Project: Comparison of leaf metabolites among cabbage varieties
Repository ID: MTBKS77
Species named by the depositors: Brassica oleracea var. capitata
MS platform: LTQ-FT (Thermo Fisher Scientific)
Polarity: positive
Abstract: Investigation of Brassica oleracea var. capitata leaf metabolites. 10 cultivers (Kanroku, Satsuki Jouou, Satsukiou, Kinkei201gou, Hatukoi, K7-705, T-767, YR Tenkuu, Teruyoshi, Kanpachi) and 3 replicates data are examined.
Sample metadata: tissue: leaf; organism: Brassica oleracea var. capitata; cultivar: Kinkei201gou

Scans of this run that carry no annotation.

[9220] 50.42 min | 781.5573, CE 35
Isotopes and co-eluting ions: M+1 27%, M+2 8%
strong (>30%): 669.4754 521.3334 520.2930 519.2493 518.2715 502.4947 500.3808
medium (5-30%): 763.9374 751.5123 668.4628 625.3156 575.4612 503.4585 501.2918

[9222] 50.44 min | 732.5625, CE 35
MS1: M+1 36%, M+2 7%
strong (>30%): 570.3865
medium (5-30%): 620.4967 619.4374 552.3566
weak (<5%): 714.2919

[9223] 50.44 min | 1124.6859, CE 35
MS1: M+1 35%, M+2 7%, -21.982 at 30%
strong (>30%): 1066.6355 1065.6962
medium (5-30%): 1106.6587 1105.6763 995.6212 994.6222
weak (<5%): 1096.7623 1095.6404 1038.5986 1037.6207 863.5544

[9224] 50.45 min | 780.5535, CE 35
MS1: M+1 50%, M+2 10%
strong (>30%): 617.2178 597.4931 521.5718 520.2148 518.2420 502.4594 500.4905
medium (5-30%): 744.4843 651.2923 621.2885 564.3833 551.5552 504.7836 335.2704

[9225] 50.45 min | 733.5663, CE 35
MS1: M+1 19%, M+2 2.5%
strong (>30%): 621.5613 571.4209
medium (5-30%): 715.5326 653.4837 635.4113 620.8538 599.6333 570.4105 553.5276 519.5428
weak (<5%): 705.5353 659.6179 534.9777 491.4727

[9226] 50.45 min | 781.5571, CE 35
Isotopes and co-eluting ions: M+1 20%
strong (>30%): 669.5956 552.7612 503.3593 502.4846 500.4946
medium (5-30%): 763.2259 760.9947 738.6613 723.6241 573.4858 571.4282 550.3497 519.0849 446.8432

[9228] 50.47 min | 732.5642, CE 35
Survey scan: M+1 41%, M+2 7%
strong (>30%): 570.3461
medium (5-30%): 620.4720 552.5314
weak (<5%): 714.5176 619.4559

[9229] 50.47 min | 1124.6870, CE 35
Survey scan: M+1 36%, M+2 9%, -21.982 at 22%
strong (>30%): 1066.6460 1065.6462
medium (5-30%): 1106.6558 1105.6818 995.6895 994.6592
weak (<5%): 1096.6438 1095.6069 1038.6445 1037.6462 898.5878 863.5164

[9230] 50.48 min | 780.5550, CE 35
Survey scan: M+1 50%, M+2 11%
strong (>30%): 668.6662 597.4190 541.5283 520.3866 502.5905 500.3873
medium (5-30%): 722.3583 572.5302 518.1539 506.1528 478.2114 464.3883 375.3118 341.2193

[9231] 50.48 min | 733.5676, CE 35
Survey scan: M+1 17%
strong (>30%): 621.4315 571.5401
medium (5-30%): 715.5838 612.4457 599.4852 570.4731
weak (<5%): 674.3464 665.1155 626.3594 520.2309 452.1708 451.1508 235.2466 213.0282

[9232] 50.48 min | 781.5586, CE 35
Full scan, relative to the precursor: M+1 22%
strong (>30%): 721.7194 669.4315 668.5489 594.0496 521.0572 520.2556 502.5928 501.2211 500.3581 395.3498 312.2924
medium (5-30%): 540.0922 518.4386 406.3161

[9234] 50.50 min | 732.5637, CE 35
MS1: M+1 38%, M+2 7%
strong (>30%): 570.3694
medium (5-30%): 620.3939 552.5236
weak (<5%): 714.4147 619.4157

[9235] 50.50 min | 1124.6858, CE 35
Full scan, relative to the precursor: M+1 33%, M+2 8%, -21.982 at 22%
strong (>30%): 1066.6296 1065.6472
medium (5-30%): 1106.6208 1105.6050 995.5769 994.5116
weak (<5%): 1096.6594 1095.6444 1038.6736 1037.5955 898.5583 863.4691

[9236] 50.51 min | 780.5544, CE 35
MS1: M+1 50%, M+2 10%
strong (>30%): 744.8661 722.4593 692.6255 668.3429 574.2047 551.8747 520.4501 519.7946 518.3821 502.4181 500.4362 494.5289 430.9973 422.9451

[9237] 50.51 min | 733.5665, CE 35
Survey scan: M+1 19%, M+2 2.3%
strong (>30%): 621.4242 571.5350
medium (5-30%): 716.4175 715.4567 620.1923 599.5469 570.6314
weak (<5%): 653.5264 635.2094 626.4719 502.6624 481.4647 469.8597 453.2463

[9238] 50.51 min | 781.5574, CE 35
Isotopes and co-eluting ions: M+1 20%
strong (>30%): 669.6155 520.2683 518.3247 502.3788
medium (5-30%): 763.4114 736.3447 696.0834 668.6351 596.9634 582.2780 553.5097 525.4893 521.2739 519.3095

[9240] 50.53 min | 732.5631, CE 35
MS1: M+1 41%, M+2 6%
strong (>30%): 570.3817
medium (5-30%): 620.5181 552.4914
weak (<5%): 714.3004 619.9006 534.3542

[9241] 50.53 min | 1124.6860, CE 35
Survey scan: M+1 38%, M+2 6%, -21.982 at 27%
strong (>30%): 1066.6587 1065.6838
medium (5-30%): 1106.6746 1105.6984 995.6090
weak (<5%): 1096.8010 1095.7446 1038.6443 1037.8448 994.6577 864.5375

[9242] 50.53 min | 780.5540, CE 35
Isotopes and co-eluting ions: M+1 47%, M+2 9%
strong (>30%): 762.5483 667.4982 563.5265 548.2592 518.2111 502.2294 500.2805
medium (5-30%): 720.7498 668.5041 626.6425 551.3439 520.0868 490.5495 389.1894

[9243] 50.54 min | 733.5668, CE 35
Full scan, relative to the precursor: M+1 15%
strong (>30%): 621.3755 571.4433 570.4122
medium (5-30%): 715.6838 612.3326 599.5959 560.4370 553.5156 453.9900
weak (<5%): 714.8141 687.7166 623.3579 535.4238 344.0041

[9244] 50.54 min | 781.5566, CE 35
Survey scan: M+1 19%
strong (>30%): 763.4995 669.6040 521.2878 503.4215 502.5508 500.3390
medium (5-30%): 668.7706 651.4043 637.1872 611.3831 572.4302 519.4151 518.5320 472.8532

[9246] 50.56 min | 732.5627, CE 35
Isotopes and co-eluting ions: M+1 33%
strong (>30%): 570.3679
medium (5-30%): 620.4931 552.4903
weak (<5%): 619.4517

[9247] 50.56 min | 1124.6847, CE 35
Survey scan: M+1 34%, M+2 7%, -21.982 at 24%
strong (>30%): 1066.6429 1065.6589
medium (5-30%): 1106.6637 1105.7595 995.6353 994.5469
weak (<5%): 1096.6516 1095.5864 1038.6631 1037.6099

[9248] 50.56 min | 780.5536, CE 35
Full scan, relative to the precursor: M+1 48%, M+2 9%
strong (>30%): 749.0650 723.3411 667.8792 597.7312 569.1465 548.8633 520.2772 518.4249 502.3373 500.5521 443.0355 319.1516 314.3466 252.2436

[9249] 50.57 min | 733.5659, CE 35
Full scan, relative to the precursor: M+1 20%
strong (>30%): 621.4290 571.4988
medium (5-30%): 715.5728 687.4835 635.4814 599.0667 570.5619 553.2845
weak (<5%): 643.6406 612.5103 611.3229 597.6365 520.7325 495.8148

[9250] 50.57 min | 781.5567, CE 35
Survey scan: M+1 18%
strong (>30%): 669.3328 549.3798 521.4377 520.3881 518.3104 503.4363 502.3479 500.3464 305.2070
medium (5-30%): 763.2094 668.2097 598.7228 597.4902 365.4218

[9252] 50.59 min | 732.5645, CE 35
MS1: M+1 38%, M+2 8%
strong (>30%): 570.3183
medium (5-30%): 620.5192 619.6424 552.4331
weak (<5%): 714.6126 520.5200

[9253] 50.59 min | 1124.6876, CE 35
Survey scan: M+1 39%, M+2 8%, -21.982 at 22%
strong (>30%): 1066.6228 1065.6282
medium (5-30%): 1106.6304 1105.6709 995.5803 994.6388
weak (<5%): 1096.6788 1095.6382 1038.7181 1037.7383 898.5345 863.5836

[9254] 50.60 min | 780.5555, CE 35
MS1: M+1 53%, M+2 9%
strong (>30%): 668.5239 582.4573 518.4269 502.4475 431.0641
medium (5-30%): 762.4069 572.1917 563.0818 520.4438 506.7791 500.2060 443.2361 411.3477 361.3202

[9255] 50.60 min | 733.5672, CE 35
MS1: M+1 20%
strong (>30%): 621.4982 571.4367 570.6746
medium (5-30%): 715.6028 676.5439 674.4321 659.0449 635.8180 620.7757 599.6094 553.5632 521.2677 520.4546
weak (<5%): 613.6115

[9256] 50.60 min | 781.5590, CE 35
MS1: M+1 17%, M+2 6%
strong (>30%): 763.4622 669.6064 668.6202 553.3536 520.3442 519.2219 518.2524 503.5178 502.5341 501.4069 500.4338
medium (5-30%): 723.5936 651.6418 321.3587

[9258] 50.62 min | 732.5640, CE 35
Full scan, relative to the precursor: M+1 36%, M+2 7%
strong (>30%): 570.3542
medium (5-30%): 620.5162 552.5002
weak (<5%): 714.3403 619.8378 520.3836 519.3667

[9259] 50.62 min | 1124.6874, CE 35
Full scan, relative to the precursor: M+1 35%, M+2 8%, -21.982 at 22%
strong (>30%): 1066.6519 1065.6713
medium (5-30%): 1106.6555 1105.6978 995.6506 994.5940
weak (<5%): 1096.6921 1095.6321 1038.5923 1037.5902 863.5125

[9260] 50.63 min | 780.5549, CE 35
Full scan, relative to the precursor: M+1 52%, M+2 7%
strong (>30%): 762.4803 735.6019 668.5048 667.4081 518.5164 502.4243 379.3678
medium (5-30%): 640.5007 553.3984 520.3653 514.6955 446.3690 342.9152 281.0704

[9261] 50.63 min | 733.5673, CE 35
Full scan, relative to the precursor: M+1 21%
strong (>30%): 621.3730 571.3823
medium (5-30%): 715.3607 570.4604 553.4301 521.4562 453.4778
weak (<5%): 716.3225 688.2038 599.4404 520.8539 472.8941 367.4248 315.2710

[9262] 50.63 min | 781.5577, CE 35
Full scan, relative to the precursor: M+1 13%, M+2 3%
strong (>30%): 669.5773 553.3438 518.4973 502.0891 500.3517
medium (5-30%): 721.4901 695.6521 682.4805 671.6458 670.6627 597.5567 447.3314 446.0818 425.4250

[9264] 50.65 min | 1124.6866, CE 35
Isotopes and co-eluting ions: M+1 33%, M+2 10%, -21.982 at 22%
strong (>30%): 1066.6335 1065.6667
medium (5-30%): 1106.6770 1105.8005 995.5890
weak (<5%): 1096.6857 1095.5659 1038.6929 994.5508

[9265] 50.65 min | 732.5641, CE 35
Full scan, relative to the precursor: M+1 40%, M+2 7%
strong (>30%): 570.4262
medium (5-30%): 620.3546 552.6115 520.3829 519.3440
weak (<5%): 714.5137 611.2307 598.2507 534.3815 454.1796 453.3060

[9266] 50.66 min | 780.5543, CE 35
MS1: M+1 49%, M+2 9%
strong (>30%): 762.7510 695.5164 520.3281 518.5331 502.5499
medium (5-30%): 736.5725 718.5904 697.3273 675.6940 668.4922 618.4562 597.5965 572.5561 303.2514

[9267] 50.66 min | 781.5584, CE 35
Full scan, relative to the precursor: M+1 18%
strong (>30%): 763.5376 762.7502 722.8676 669.6130 667.2613 554.8934 521.4510 520.3099 519.1949 503.5363 502.2737 501.4106 500.5366 425.3025

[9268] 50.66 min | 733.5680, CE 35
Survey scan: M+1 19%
strong (>30%): 621.3979 571.4822
medium (5-30%): 715.3214 599.4365 570.6445 553.5359 521.2927 520.2747 453.3751
weak (<5%): 687.1380 620.1475 612.4232 572.4283 455.3088

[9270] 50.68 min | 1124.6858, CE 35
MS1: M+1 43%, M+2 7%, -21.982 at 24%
strong (>30%): 1066.6329 1065.6880
medium (5-30%): 1106.6389 1105.6477 995.6135 994.5823
weak (<5%): 1096.6187 1095.6455 1062.7742 1038.7024 1037.6375 864.5641 863.4783

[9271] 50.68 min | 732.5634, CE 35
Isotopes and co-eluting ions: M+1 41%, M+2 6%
strong (>30%): 620.3762 570.4845
medium (5-30%): 714.6865 552.5272 520.3740 519.2247 454.3926 453.3873
weak (<5%): 715.3748 529.5907

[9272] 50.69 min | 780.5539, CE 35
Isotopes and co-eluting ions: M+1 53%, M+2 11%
strong (>30%): 743.1082 686.3414 680.1187 668.3918 667.2932 590.9554 548.9109 520.4030 518.3394 502.2808 500.1411
medium (5-30%): 652.4970 565.3385 505.8149

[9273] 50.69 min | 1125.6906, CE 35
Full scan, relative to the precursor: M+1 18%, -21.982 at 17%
strong (>30%): 1067.6387 1066.6106
medium (5-30%): 1107.6448 1106.6025 996.7046 995.5942
weak (<5%): 1097.6515 1096.5930 1039.6896 1038.6315 865.6398 864.5741

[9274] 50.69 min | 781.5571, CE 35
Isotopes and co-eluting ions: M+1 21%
strong (>30%): 763.4818 669.5396 520.5715 518.3377 502.4854 500.2463
medium (5-30%): 762.5394 736.4960 668.5609 633.5533 595.8633 573.5248 503.4125 469.4815

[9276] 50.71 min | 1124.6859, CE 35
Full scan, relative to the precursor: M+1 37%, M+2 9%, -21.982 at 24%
strong (>30%): 1066.6249 1065.6268
medium (5-30%): 1106.6332 1105.6282 995.7329 994.5519
weak (<5%): 1096.7311 1095.5991 1038.6969 1037.7065 864.5017

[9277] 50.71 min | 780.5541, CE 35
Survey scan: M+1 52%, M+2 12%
strong (>30%): 730.1050 682.4771 667.6695 615.3348 590.8085 520.2971 500.4689
medium (5-30%): 766.0149 623.2858 543.7658 538.1481 502.4921 327.0643 248.8839

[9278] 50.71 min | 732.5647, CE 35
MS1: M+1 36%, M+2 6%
strong (>30%): 620.4894 570.3235 520.3997
medium (5-30%): 714.2908 598.5269 552.5563 519.3038 454.2976 453.1439
weak (<5%): 611.2257 575.3333 521.2322 422.1705

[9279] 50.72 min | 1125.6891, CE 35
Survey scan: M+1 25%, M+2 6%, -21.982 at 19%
strong (>30%): 1067.6324 1066.6194
medium (5-30%): 1107.6698 1106.6880 996.7205 995.6797
weak (<5%): 1097.6807 1096.6443 1039.6274 1038.6858 864.6409

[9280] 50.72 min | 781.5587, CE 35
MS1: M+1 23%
strong (>30%): 763.3861 669.6577 651.4388 620.2158 609.5587 553.5729 521.3015 520.4191 519.5135 518.1302 502.3844 500.4665 464.6848 447.1588

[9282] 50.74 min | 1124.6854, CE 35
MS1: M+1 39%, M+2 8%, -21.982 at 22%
strong (>30%): 1066.6053 1065.6033
medium (5-30%): 1106.6279 1105.6643 995.5984 994.5110
weak (<5%): 1096.6904 1095.6824 1038.6736 1037.7238 864.6221 863.5446

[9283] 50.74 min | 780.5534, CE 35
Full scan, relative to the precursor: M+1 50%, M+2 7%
strong (>30%): 520.4698 502.4985 500.2885
medium (5-30%): 744.0970 731.5151 714.0320 697.1891 687.7528 686.7043 668.8425 640.7194 591.4351 568.6800 424.4365

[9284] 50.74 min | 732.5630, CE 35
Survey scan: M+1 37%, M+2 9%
strong (>30%): 620.4904 570.4349 520.3121
medium (5-30%): 715.0873 714.1823 552.4734 519.1901 454.3633 453.2452
weak (<5%): 658.6283 619.7322 611.3038 598.5712 410.8629

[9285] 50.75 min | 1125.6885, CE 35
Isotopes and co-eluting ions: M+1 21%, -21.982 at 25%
strong (>30%): 1067.6322 1066.5762
medium (5-30%): 1107.6372 1106.6187 996.6099 995.6372
weak (<5%): 1097.7233 1096.6145 1039.6439 1038.6735 865.5569

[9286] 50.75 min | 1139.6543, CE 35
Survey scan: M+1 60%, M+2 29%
strong (>30%): 1121.6365 1081.6111
weak (<5%): 1111.7325 1053.6857 1010.5791

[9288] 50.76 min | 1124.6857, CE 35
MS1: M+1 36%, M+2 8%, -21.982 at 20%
strong (>30%): 1066.6241 1065.6178
medium (5-30%): 1106.6178 1105.6444 995.6082 994.6079
weak (<5%): 1096.7083 1095.6489 1038.6267 1037.6285 864.5226

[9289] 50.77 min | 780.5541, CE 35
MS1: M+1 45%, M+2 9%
strong (>30%): 762.4957 668.4770 518.2724 502.4492 500.2948 339.3392
medium (5-30%): 730.9203 663.7010 595.6725 551.6078 520.4631 506.8195 344.1779 313.6677

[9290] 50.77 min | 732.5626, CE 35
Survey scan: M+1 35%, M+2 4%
strong (>30%): 620.5236 570.5344 520.3450
medium (5-30%): 714.5435 619.7510 569.8914 552.3265 521.2139 519.5499 454.3234 453.2717
weak (<5%): 715.5381 622.3994 611.3530

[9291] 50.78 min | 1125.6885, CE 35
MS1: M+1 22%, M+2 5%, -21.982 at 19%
strong (>30%): 1067.6294 1066.5825
medium (5-30%): 1107.6887 1106.6631 996.6157 995.6405
weak (<5%): 1097.7294 1096.5508 1039.6417 1038.7251

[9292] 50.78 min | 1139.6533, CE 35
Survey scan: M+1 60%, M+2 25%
strong (>30%): 1121.6139 1081.6395
medium (5-30%): 1081.0323
weak (<5%): 1111.7083 1053.6316 1010.4540

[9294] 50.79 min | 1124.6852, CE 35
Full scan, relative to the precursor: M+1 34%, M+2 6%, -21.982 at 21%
strong (>30%): 1066.6392 1065.6613
medium (5-30%): 1106.6122 1105.6292 995.6489 994.5513
weak (<5%): 1096.6904 1095.6241 1038.6729 1037.6328 863.5305

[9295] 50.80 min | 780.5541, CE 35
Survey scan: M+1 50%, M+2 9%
strong (>30%): 762.4846 668.6575 650.4284 518.1530 509.5236 502.3230 500.3360 440.2703
medium (5-30%): 743.9164 666.0240 649.7278 520.5203 411.2670 341.9522

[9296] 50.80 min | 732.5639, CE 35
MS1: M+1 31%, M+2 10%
strong (>30%): 620.5214 570.3946 520.3864 519.2831 454.3033
medium (5-30%): 714.3307 619.8082 611.1111 598.6303 552.6179 521.4987 453.1360
weak (<5%): 529.2913 335.2949

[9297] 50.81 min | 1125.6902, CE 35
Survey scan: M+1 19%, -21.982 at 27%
strong (>30%): 1067.6080 1066.5873
medium (5-30%): 1107.6829 1106.6892 996.6477 995.5642
weak (<5%): 1097.7496 1096.7085 1039.6033

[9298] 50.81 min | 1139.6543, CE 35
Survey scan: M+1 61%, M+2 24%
strong (>30%): 1121.6034 1081.5752
weak (<5%): 1111.5837 1053.7467 1010.6174

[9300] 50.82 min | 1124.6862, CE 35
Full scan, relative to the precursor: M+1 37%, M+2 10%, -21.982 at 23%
strong (>30%): 1066.6440 1065.6724
medium (5-30%): 1106.6487 1105.6829 995.6123 994.6128
weak (<5%): 1096.6783 1095.6493 1038.7245 1037.6271 863.5828

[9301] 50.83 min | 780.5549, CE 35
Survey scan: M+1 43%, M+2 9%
strong (>30%): 668.5368 520.4103 518.3337 502.2590 500.2901 390.7877
medium (5-30%): 762.3029 745.5319 697.4933 640.6632 623.3336 507.3163 501.1506 280.7719

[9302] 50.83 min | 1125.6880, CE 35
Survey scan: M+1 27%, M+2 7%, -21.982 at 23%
strong (>30%): 1067.6304 1066.6577
medium (5-30%): 1107.6746 1106.7166 995.6698
weak (<5%): 1096.7083 1039.6470 1038.7422 996.7668

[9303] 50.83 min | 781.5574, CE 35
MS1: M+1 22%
strong (>30%): 763.1313 722.4870 669.5235 598.3487 555.1310 502.4490
medium (5-30%): 740.7617 698.7688 668.3494 553.3731 520.3154 519.3519 500.4346 447.6799

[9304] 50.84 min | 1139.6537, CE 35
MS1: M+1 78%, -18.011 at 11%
strong (>30%): 1121.6052 1081.5591
weak (<5%): 1111.5818 1053.7109 1010.5703

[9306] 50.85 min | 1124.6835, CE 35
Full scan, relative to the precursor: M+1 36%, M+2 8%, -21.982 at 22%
strong (>30%): 1066.6091 1065.6313
medium (5-30%): 1106.6284 1105.6208 995.5603
weak (<5%): 1096.6615 1038.7546 994.4884

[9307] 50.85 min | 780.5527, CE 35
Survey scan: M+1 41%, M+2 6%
strong (>30%): 762.3765 668.4921 555.5159 520.2980 502.3657 500.1889 345.4164
medium (5-30%): 763.5067 744.0748 666.3571 611.1789 568.4197 518.3377 498.1120

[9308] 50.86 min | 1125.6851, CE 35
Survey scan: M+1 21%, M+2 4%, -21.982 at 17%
strong (>30%): 1067.7009 1066.8223
medium (5-30%): 1107.7119 1106.6122 1066.0227 996.7148 995.6467
weak (<5%): 1097.6260 1039.6538 1038.6475

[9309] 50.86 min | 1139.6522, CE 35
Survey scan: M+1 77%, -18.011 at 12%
strong (>30%): 1121.6017 1081.5898
weak (<5%): 1111.6523 1053.5438 1010.7283

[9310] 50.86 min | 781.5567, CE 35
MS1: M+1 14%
strong (>30%): 763.4711 669.4870 520.2968 502.6751 500.3475
medium (5-30%): 745.0094 723.3269 668.3840 652.3283 651.4935 598.1891 503.4346 501.4528 426.4241

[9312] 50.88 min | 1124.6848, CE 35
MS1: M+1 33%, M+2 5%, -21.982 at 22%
strong (>30%): 1066.6384 1065.5968
medium (5-30%): 1106.6721 1105.7964 995.6860
weak (<5%): 1096.7233 1095.6077 1038.7100 1037.6511 994.6394 864.5592

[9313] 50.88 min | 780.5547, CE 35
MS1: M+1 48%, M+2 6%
strong (>30%): 745.1716 668.6548 622.5543 506.7659 502.3813 500.3434 493.2671
medium (5-30%): 744.5219 733.8793 692.7286 667.3525 444.3424 390.7812 370.7585

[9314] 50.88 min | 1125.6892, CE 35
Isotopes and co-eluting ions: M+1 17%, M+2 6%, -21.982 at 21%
strong (>30%): 1067.6455 1066.5878
medium (5-30%): 1107.6770 1106.6447
weak (<5%): 1097.7760 1096.6348 1039.6534 1038.6814 996.7185 995.7048 995.0721

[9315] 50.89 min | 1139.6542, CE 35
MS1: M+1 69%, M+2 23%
strong (>30%): 1121.5883 1081.5630
weak (<5%): 1111.5321 1053.5718 1010.4954

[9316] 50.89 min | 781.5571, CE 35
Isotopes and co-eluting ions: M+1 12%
strong (>30%): 762.8626 735.7747 683.4686 669.8660 669.2519 553.2661 502.3788 500.4193
medium (5-30%): 763.6538 721.5169 684.2949 521.4733 519.8590 501.3007

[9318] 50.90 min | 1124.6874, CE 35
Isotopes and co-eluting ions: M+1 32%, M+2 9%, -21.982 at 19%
strong (>30%): 1066.6794 1065.7041
medium (5-30%): 1106.6382 1105.6649 995.7251
weak (<5%): 1096.7258 1038.8279 1037.9390 994.5811

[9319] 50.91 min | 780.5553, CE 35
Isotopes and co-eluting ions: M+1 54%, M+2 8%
strong (>30%): 668.4351 500.1642
medium (5-30%): 762.3802 736.6010 721.4490 676.6813 667.6712 597.2842 551.4045 520.3585 506.3369 493.2058 444.7527 297.2443

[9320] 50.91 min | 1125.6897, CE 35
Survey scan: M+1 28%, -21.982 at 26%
strong (>30%): 1067.7096 1066.8751
medium (5-30%): 1107.6650 1106.6636 1066.1499 996.6610 995.6440
weak (<5%): 1097.6844 1096.6653 1039.7007 1038.6266 864.4170

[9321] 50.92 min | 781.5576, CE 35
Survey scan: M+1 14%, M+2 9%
strong (>30%): 763.3184 721.7195 669.5104 501.3663
medium (5-30%): 764.6168 745.7062 701.8262 665.5042 653.4904 520.3743 502.2135 500.4229 489.1203 260.1053

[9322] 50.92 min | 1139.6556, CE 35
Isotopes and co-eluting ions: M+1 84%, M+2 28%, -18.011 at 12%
strong (>30%): 1121.6344 1081.5742
weak (<5%): 1111.7061 1082.5640 1053.5190 1010.5983

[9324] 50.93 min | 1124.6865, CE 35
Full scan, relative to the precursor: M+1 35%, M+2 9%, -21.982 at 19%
strong (>30%): 1066.6095 1065.6271
medium (5-30%): 1106.6304 1105.6892 995.6116 994.5645
weak (<5%): 1096.7312 1095.7162 1038.5845 1037.6138 864.5164 863.5417

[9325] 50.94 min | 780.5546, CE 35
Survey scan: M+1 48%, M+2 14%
strong (>30%): 761.4464 668.5776 667.3799 520.5116 517.7418 502.3752 500.4113
medium (5-30%): 762.7866 697.8401 682.5478 387.3298 381.2942 374.4041 297.3646

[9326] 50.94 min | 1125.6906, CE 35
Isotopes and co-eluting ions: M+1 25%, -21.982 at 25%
strong (>30%): 1067.6245 1066.6205
medium (5-30%): 1107.6470 1106.6699 996.6531 995.7803
weak (<5%): 1097.7797 1096.6831 1039.7039 1038.6382 995.0684

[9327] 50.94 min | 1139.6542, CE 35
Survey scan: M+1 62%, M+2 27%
strong (>30%): 1121.5726 1081.5541
weak (<5%): 1111.6580 1082.6482 1053.5188 1010.5729

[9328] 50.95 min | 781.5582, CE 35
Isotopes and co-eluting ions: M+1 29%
strong (>30%): 669.5436 668.7691 583.4937 553.4150 520.4940 518.2141
medium (5-30%): 763.4299 572.5626 548.8049 519.3057 502.3267 500.3884 435.4269 333.6580
